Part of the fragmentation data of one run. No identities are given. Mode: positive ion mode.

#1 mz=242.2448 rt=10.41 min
strong (>30%): 161.016 174.935 200.239 203.007 227.171

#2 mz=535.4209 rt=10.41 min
strong (>30%): 178.986 280.181 319.212 447.267 469.431 479.692
medium (5-30%): 211.095 275.959 279.156 299.168 306.169 393.033 419.290 422.727 476.402 477.398 499.320 501.376

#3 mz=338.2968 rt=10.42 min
strong (>30%): 301.080
medium (5-30%): 299.108 301.064 303.310 321.305 321.325
weak (<5%): 186.220 193.191 198.176 223.183 223.238 265.245 273.145 293.210 300.125 301.150 305.314 319.082

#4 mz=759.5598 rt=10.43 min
strong (>30%): 181.085 195.075 399.368 475.346 475.370 489.350 493.006 497.272 503.375 504.395 521.949 561.501 565.524 579.543 587.116 587.511 653.985 683.463

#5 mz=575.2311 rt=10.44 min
strong (>30%): 270.980 273.021 447.300 535.471
medium (5-30%): 211.086 227.202 241.201 265.148 291.128 317.178 321.244 371.160 394.219 447.315 466.295 489.685 516.450 536.314

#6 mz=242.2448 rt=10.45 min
strong (>30%): 173.072 174.016 180.178 186.222 200.782 200.955 202.052 211.142 226.177 226.223

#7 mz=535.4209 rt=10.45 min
strong (>30%): 270.172 295.697 299.116 349.203 462.381 471.349 475.386 490.392 521.217 521.556 525.200
medium (5-30%): 221.091 242.221 263.235 281.034 349.275 370.803 525.223

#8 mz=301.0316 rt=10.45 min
strong (>30%): 220.161 255.060 259.298 261.946 264.104

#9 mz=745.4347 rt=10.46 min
strong (>30%): 491.267 495.290
medium (5-30%): 169.046 381.914 478.795 489.331 489.373 491.292 491.328 492.261 492.273 495.303 495.327 507.429 593.575 593.864 615.554 631.536

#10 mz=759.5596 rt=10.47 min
strong (>30%): 181.079 181.088 195.093 323.185 407.961 453.333 475.342 475.359 503.359 503.373 528.322 552.479 581.542 587.554 602.403 655.499 699.597 700.461

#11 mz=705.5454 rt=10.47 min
strong (>30%): 181.081 255.234 283.267 288.256 360.230 391.270 449.320 549.272 551.509 552.570 576.446 579.457 604.514 662.478 665.589 668.598 669.634 670.593

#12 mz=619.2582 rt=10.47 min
strong (>30%): 180.141 222.091 281.273 309.350 319.174 363.207 405.222 421.219 461.333 464.413 480.888 485.857 488.333 489.332 547.446 574.294 584.383 584.529

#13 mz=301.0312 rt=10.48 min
strong (>30%): 150.981 175.025 273.179

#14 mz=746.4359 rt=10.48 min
strong (>30%): 153.056 308.235 335.233 447.322 448.321 467.377 475.343 475.393 481.404 490.379 491.261 495.297 496.303 607.572 623.607
medium (5-30%): 490.463 704.176 731.987

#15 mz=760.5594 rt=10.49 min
strong (>30%): 195.100 213.901 335.180 403.777 455.366 467.389 489.352 489.376 495.456 503.371 503.393 513.311 519.396 567.543 579.533 587.479 736.280 758.861

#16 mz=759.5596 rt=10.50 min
strong (>30%): 475.345 489.362 503.381 579.537
medium (5-30%): 181.082 195.105 237.140 382.759 448.316 461.347 467.375 478.483 533.328 573.542 577.523 587.492 607.567 608.424

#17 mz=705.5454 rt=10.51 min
strong (>30%): 181.082 281.247 283.253 283.266 333.278 342.026 369.217 514.524 551.435 563.432 574.494 588.422 594.279 618.484 668.610 670.637 677.473 698.931

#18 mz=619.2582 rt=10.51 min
strong (>30%): 166.129 223.140 271.254 322.245 342.934 363.184 406.351 447.312 460.275 462.323 467.392 499.371 519.418 560.333 574.320 577.526 601.544 613.070

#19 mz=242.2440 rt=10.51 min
strong (>30%): 173.080 175.031 182.946 202.207 203.070 226.184 236.165

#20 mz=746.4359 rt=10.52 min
strong (>30%): 469.275 517.277 517.295 518.278
medium (5-30%): 256.127 280.275 313.230 339.190 469.253 470.280 485.332 491.257 503.419 530.476 551.470 579.533 594.325 709.646

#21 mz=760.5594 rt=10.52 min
strong (>30%): 181.084 475.346 479.359 489.352 547.360 554.140 580.536 581.543 588.505 601.518
medium (5-30%): 195.102 364.295 391.277 420.321 489.370 503.388 533.435 566.558

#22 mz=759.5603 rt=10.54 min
strong (>30%): 181.080 181.091 195.096 388.143 467.385 501.330 505.373 517.390 542.478 557.987 599.508 602.497 602.535
medium (5-30%): 495.259 495.413 503.348 587.513 602.280

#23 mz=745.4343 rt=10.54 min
strong (>30%): 517.281 518.263
medium (5-30%): 191.185 289.341 377.231 433.301 447.303 469.258 469.273 488.430 503.375 518.397 519.260 593.557 608.474 615.506 707.432 707.604

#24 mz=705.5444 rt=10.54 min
strong (>30%): 283.267 309.142 309.310 311.303 323.221 339.187 367.210 404.341 462.316 547.454 563.476 570.656 590.316 601.057 630.503 631.454 647.628 667.455

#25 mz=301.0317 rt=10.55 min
strong (>30%): 172.089 174.016 185.117 213.008 288.855

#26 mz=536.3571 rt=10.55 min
strong (>30%): 476.385 483.267 495.305 499.276
medium (5-30%): 151.028 195.095 234.213 254.250 379.240 434.296 455.397 475.300 476.408 477.398 478.345 490.405 491.417 499.339

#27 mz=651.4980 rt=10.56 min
strong (>30%): 236.233 264.265 281.158 298.284 308.231 310.314 326.039 328.209 348.372 385.215 395.271 409.289 421.268 495.220 497.336 504.515 573.388 576.438

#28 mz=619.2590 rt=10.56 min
strong (>30%): 181.090 293.117 303.206 372.233 391.238 431.694 437.281 484.431 489.364 499.357 507.352 559.293 605.414
medium (5-30%): 255.244 452.341 473.386 515.501 519.350

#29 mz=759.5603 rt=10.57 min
strong (>30%): 221.120 233.238 461.411 467.389 475.333 489.367 503.354 517.399 531.425 579.543
medium (5-30%): 196.101 477.356 503.392 601.516 629.394 649.995 671.755 687.600

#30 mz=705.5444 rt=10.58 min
strong (>30%): 277.229 283.273 382.430 431.242 517.454 519.366 522.606 665.542 668.609
medium (5-30%): 268.004 282.066 357.070 398.472 429.269 479.785 561.489 603.540 607.420

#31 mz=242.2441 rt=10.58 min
strong (>30%): 160.969 175.030 186.222 201.111 201.976 203.973 204.044 223.023

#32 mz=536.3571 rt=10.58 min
strong (>30%): 181.083 193.111 207.129 252.125 276.239 279.147 285.998 286.275 307.226 385.177 455.428 456.423 476.378 476.402 477.376 490.411 491.329 499.323

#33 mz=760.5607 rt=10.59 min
strong (>30%): 181.086 293.888 449.294 475.342 475.368 489.358
medium (5-30%): 182.086 295.077 453.351 463.368 477.349 477.375 482.403 491.362 503.378 580.515 679.328 760.552

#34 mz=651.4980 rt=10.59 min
strong (>30%): 195.142 214.156 277.166 283.253 295.303 297.287 300.288 311.302 321.193 408.385 487.287 541.287 585.509 606.440 608.508 615.453 617.492 623.046

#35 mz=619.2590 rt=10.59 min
strong (>30%): 167.141 222.795 335.185 421.257 435.295 445.377 462.332 475.323 499.376 525.442 544.487 547.398 547.436 548.405 549.670 577.450 586.876 607.825

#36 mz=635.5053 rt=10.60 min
strong (>30%): 311.288

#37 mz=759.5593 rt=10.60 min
strong (>30%): 181.084 475.353 489.356 503.391 530.449 579.521 601.501 601.525
medium (5-30%): 197.080 250.173 310.275 467.377 545.348 561.461 587.506 607.363 608.397 673.565

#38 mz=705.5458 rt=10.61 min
strong (>30%): 185.113 269.249 283.269 311.242 311.307 319.220 417.281 447.311 463.334 517.380 526.832 529.525 534.474 553.551 554.676 600.039 668.597 669.608

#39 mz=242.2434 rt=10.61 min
strong (>30%): 156.126 158.178 160.945 162.939 162.999 165.155 175.955 199.918 200.199 203.973 209.167

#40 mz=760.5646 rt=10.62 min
strong (>30%): 181.083 293.174 475.344 490.369 503.378 505.315 551.519 587.505 601.526 661.884
medium (5-30%): 199.142 391.286 425.342 493.285 588.495 658.551 722.468 756.362

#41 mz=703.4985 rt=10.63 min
strong (>30%): 181.086 399.463 401.347 433.293 439.348 462.329 476.359 486.467 504.238 509.878 519.334 533.246 551.327 573.442 575.446 587.489 614.557 642.548

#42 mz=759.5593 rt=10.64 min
strong (>30%): 181.083 321.236 391.231 453.365 475.340 477.354 489.356 490.358 495.237 503.377 523.353 531.410 580.526 601.520 602.513 620.603 720.575 746.204

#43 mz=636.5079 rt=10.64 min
strong (>30%): 466.849 495.408 577.421 620.645

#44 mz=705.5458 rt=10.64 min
strong (>30%): 211.067 221.119 348.274 405.277 419.104 447.316 463.285 474.378 557.240 557.404 574.456 597.907 602.488 603.525 633.525 668.591 668.609 705.545

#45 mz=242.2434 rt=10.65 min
strong (>30%): 174.013 183.102 203.960 208.169 238.967

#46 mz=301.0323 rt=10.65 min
strong (>30%): 255.100 259.146 261.108 261.120 266.189 282.211

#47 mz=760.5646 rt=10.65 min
strong (>30%): 181.082 195.100 235.905 393.305 433.335 447.316 453.057 461.346 475.345 480.481 489.354 503.364 503.385 504.367 579.537 601.531 678.617 755.711

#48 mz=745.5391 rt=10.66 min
strong (>30%): 153.050 191.108 254.139 261.076 264.248 270.234 337.191 445.298 475.335 489.369 491.309 497.336 503.377 505.356 523.331 616.524 704.681 710.768

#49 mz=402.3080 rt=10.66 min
strong (>30%): 283.265
medium (5-30%): 284.269
weak (<5%): 286.270

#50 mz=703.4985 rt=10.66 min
strong (>30%): 153.046 253.235 277.093 283.263 365.257 379.250 419.105 425.320 448.314 449.350 453.358 461.334 475.337 515.365 573.473 668.594 688.616 703.505

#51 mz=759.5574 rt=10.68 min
strong (>30%): 181.075 181.087 253.251 307.145 453.363 475.352 489.369 490.354 490.371 503.361 503.380 517.413 518.395 565.511 579.514 602.509 643.564 742.890

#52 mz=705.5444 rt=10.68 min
strong (>30%): 189.164 235.137 250.244 268.086 383.336 447.339 447.373 465.369 504.426 533.352 556.219 631.460 654.209 668.599 670.466 677.475 702.848 705.534

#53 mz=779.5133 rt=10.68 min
strong (>30%): 497.313 523.320 523.341 523.362
medium (5-30%): 239.073 313.265 338.175 339.285 355.329 367.226 375.282 475.352 498.299 498.323 499.303 505.440 524.331 568.519

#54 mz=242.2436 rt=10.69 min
strong (>30%): 158.061 160.953 162.947 174.017 190.236 199.078 201.209 204.015 218.222 232.942

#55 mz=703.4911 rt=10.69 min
strong (>30%): 519.370 551.502 552.566 573.501 621.625 630.535 668.591 669.600 703.484
medium (5-30%): 169.196 283.265 357.911 461.484 553.500 574.475 586.437 614.416 659.344

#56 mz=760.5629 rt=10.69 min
strong (>30%): 181.079 195.101 349.189 447.321 476.342 481.399 489.310 489.362 579.544 587.508 587.531 601.519 602.537
medium (5-30%): 391.263 476.368 496.936 503.373 643.391

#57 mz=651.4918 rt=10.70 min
strong (>30%): 264.274 269.243 311.305 321.165 323.265 341.338 372.218 398.284 428.334 429.290 463.285 579.396
medium (5-30%): 297.280 310.284 311.287 320.231 381.129 431.277

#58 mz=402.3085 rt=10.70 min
strong (>30%): 283.265
medium (5-30%): 284.268
weak (<5%): 239.100 285.266 360.330

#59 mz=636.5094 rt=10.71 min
strong (>30%): 255.236 283.268 319.227 560.339

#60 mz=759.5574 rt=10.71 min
strong (>30%): 475.342 475.370 475.409 489.329 503.382 580.532 601.519
medium (5-30%): 181.087 195.111 211.059 297.171 333.125 444.307 490.348 506.558 589.516 601.550 758.023

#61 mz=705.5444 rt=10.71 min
strong (>30%): 283.275 327.304 360.289 391.200 404.369 420.303 432.253 435.274 461.334 476.359 481.271 527.343 542.513 550.412 561.411 597.417 668.597 705.538

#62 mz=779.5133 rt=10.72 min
strong (>30%): 497.321 523.329
medium (5-30%): 233.176 264.258 265.247 265.265 313.274 349.266 469.576 508.243 508.588 523.303 523.354 524.338 608.417 617.500 713.591 763.829

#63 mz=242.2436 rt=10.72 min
strong (>30%): 161.018 162.942 200.214 201.048 201.083 201.966 201.984

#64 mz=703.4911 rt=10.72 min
strong (>30%): 153.054 183.064 281.171 293.150 321.245 421.199 447.308 449.312 450.248 461.359 477.324 486.336 511.375 549.496 563.403 617.483 666.541 668.613

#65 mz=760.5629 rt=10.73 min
strong (>30%): 163.071 181.078 181.088 293.211 394.178 422.291 453.369 475.403 503.380 504.385 505.278 519.416 552.531 580.549 601.520 602.528 673.529 676.541

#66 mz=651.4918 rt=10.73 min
strong (>30%): 179.112 197.132 227.083 264.269 267.236 283.264 307.252 311.288 338.372 351.138 363.254 379.142 451.338 495.375 595.266 599.471 608.519 636.599

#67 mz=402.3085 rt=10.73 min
strong (>30%): 283.264 283.276
medium (5-30%): 284.260 284.275 347.812
weak (<5%): 181.051 226.226 263.989 283.687 285.284 365.084

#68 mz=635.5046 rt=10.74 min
strong (>30%): 311.290 484.189 620.652 635.507

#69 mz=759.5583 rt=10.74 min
strong (>30%): 181.086 427.707 462.350 474.959 489.353 489.368 503.389 504.386 504.407 522.424 573.143 587.500 593.225 602.526 643.561 666.730 714.617 723.306

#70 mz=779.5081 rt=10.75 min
strong (>30%): 497.310 523.331
medium (5-30%): 211.097 223.092 251.177 313.264 334.774 420.761 429.291 524.338 524.371 557.481 592.494 606.402 619.535 620.534 675.538 747.163

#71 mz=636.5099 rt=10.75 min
strong (>30%): 284.277 319.065 391.324 408.866 482.675 573.960 626.151

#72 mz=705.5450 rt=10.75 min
strong (>30%): 705.540
medium (5-30%): 197.082 298.248 319.217 322.304 323.206 463.718 533.376 552.502 573.479 575.496 589.303 624.170 630.424 659.559 668.607 686.661 691.485

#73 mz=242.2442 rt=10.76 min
strong (>30%): 160.946 174.012 183.118 186.220 190.127 203.961

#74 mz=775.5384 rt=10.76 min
strong (>30%): 241.146 265.154 265.168 448.329 496.722 501.353 519.362 523.333 541.316 543.342 561.491 640.544 673.542
medium (5-30%): 297.182 313.268 407.289 509.445 609.379

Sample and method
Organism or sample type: Zostera marina
This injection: method: UPLC-QTOF DDA MS/MS, 1 uL injection; material: leaf; extract: leaf surface, C18 solid-phase adsorption, methanol elution
Study: Zostera 171106 CDWpeak 150-1200mz
MassIVE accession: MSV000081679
